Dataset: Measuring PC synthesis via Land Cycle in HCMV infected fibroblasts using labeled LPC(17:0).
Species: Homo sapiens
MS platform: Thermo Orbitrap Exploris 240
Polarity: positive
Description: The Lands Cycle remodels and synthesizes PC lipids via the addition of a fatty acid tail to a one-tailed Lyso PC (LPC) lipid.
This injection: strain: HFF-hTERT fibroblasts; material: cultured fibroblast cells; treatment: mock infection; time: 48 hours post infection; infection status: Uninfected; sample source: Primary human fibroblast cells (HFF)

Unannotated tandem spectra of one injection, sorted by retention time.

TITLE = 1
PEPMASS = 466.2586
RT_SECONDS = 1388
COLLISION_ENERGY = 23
ProductMz	height
92.070	828
115.865	1000
214.836	862
252.038	806
436.839	826
$$$$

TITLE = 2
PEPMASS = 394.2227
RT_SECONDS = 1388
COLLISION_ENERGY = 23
ProductMz	height
76.979	879
86.967	882
103.113	869
174.125	1000
$$$$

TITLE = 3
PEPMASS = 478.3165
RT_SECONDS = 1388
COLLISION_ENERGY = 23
ProductMz	height
97.958	1000
103.927	929
231.981	947
238.211	972
243.748	997
461.672	994
$$$$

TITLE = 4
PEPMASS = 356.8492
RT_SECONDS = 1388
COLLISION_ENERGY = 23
ProductMz	height
144.079	849
212.813	989
217.896	1000
267.233	998
347.020	930
$$$$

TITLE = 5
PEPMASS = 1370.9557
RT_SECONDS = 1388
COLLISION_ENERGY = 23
ProductMz	height
267.803	828
672.382	796
791.821	1000
864.187	964
1236.052	855
$$$$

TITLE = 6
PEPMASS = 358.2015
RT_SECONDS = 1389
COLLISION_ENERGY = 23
ProductMz	height
56.908	182
105.970	216
191.107	217
203.085	1000
251.933	168
349.739	206
352.177	218
$$$$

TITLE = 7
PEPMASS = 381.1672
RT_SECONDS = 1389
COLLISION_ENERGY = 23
ProductMz	height
89.018	54
107.959	51
157.088	53
208.946	50
240.844	55
381.167	1000
$$$$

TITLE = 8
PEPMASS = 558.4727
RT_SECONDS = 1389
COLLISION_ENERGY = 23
ProductMz	height
149.116	905
149.916	1000
212.831	934
271.721	988
438.813	958
$$$$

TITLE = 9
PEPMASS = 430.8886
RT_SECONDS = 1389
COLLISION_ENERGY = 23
ProductMz	height
83.044	370
94.099	384
98.064	394
108.996	400
154.003	364
206.757	392
315.084	387
361.025	1000
$$$$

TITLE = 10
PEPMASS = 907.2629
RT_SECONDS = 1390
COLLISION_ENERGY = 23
ProductMz	height
105.090	722
142.880	722
144.810	750
217.872	803
281.839	818
297.296	757
357.073	846
367.707	782
431.085	1000
464.057	801
$$$$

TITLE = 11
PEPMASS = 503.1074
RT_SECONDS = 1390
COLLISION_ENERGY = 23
ProductMz	height
90.982	258
149.045	568
158.998	253
211.000	300
281.052	438
299.062	952
303.006	263
348.759	278
351.205	344
415.036	1000
$$$$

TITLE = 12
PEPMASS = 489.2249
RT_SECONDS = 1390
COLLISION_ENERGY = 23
ProductMz	height
57.986	70
142.133	68
174.204	64
257.044	68
424.703	62
489.225	1000
$$$$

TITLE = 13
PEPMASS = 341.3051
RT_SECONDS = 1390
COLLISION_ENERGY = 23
ProductMz	height
82.887	349
153.939	398
258.786	345
261.149	333
291.974	430
327.903	364
333.678	357
341.306	1000
$$$$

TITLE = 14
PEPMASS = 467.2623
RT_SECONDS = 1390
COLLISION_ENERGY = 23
ProductMz	height
66.061	1000
70.964	895
452.547	979
$$$$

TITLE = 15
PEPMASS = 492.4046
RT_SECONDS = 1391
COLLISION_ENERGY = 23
ProductMz	height
164.048	1000
235.113	824
284.103	813
477.514	898
$$$$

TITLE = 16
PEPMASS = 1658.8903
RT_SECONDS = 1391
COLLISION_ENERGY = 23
ProductMz	height
154.843	550
182.170	494
202.089	1000
276.965	555
426.315	474
640.990	485
901.416	481
963.877	568
1047.001	509
1207.875	469
$$$$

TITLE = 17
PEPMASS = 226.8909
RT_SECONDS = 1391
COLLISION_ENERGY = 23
ProductMz	height
62.036	474
83.007	457
167.924	516
171.899	493
201.793	444
202.089	769
226.891	1000
$$$$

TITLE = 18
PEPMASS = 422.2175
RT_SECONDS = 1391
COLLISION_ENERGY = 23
ProductMz	height
107.011	882
110.073	960
149.885	983
239.950	887
262.062	1000
$$$$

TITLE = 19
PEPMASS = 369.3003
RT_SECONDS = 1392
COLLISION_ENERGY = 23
ProductMz	height
135.065	190
161.851	207
270.699	205
369.299	1000
$$$$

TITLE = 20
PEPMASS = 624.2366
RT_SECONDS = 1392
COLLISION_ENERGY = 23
ProductMz	height
202.066	1000
295.102	583
333.234	513
458.109	503
$$$$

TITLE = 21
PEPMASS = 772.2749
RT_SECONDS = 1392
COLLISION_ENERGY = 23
ProductMz	height
159.918	834
184.074	1000
412.373	973
736.916	954
$$$$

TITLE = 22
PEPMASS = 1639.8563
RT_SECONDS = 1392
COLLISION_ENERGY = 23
ProductMz	height
153.907	644
161.871	530
173.602	604
202.089	1000
378.122	600
542.350	706
803.103	657
875.464	707
1249.067	646
1404.315	773
$$$$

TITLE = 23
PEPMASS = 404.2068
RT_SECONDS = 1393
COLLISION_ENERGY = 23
ProductMz	height
75.991	904
77.089	852
93.076	754
102.961	864
147.812	815
174.802	838
231.831	944
245.244	1000
250.956	859
$$$$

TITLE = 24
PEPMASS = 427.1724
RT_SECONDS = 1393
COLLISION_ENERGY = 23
ProductMz	height
51.021	175
103.994	178
104.906	177
126.070	157
170.963	161
373.444	226
427.173	1000
$$$$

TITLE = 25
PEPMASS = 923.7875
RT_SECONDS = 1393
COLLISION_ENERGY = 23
ProductMz	height
223.123	227
475.319	248
554.480	265
764.469	244
923.790	1000
$$$$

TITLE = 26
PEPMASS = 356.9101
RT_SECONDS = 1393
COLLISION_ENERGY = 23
ProductMz	height
73.047	1000
93.902	811
109.123	877
133.109	871
152.029	820
152.820	788
204.128	839
223.001	873
312.856	930
$$$$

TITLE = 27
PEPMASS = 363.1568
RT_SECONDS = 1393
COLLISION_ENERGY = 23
ProductMz	height
233.055	299
294.879	244
315.311	146
323.070	124
363.156	1000
$$$$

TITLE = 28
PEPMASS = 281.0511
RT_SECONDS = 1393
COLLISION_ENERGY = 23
ProductMz	height
50.829	767
80.504	802
83.607	806
103.711	779
104.616	866
115.721	834
132.229	836
145.924	886
148.838	732
281.050	1000
$$$$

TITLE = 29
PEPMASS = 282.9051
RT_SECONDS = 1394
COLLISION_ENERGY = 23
ProductMz	height
96.954	929
173.895	1000
$$$$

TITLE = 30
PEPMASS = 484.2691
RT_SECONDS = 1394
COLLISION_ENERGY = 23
ProductMz	height
57.720	566
64.963	607
97.460	660
130.497	514
141.397	521
249.507	552
427.047	642
484.273	1000
$$$$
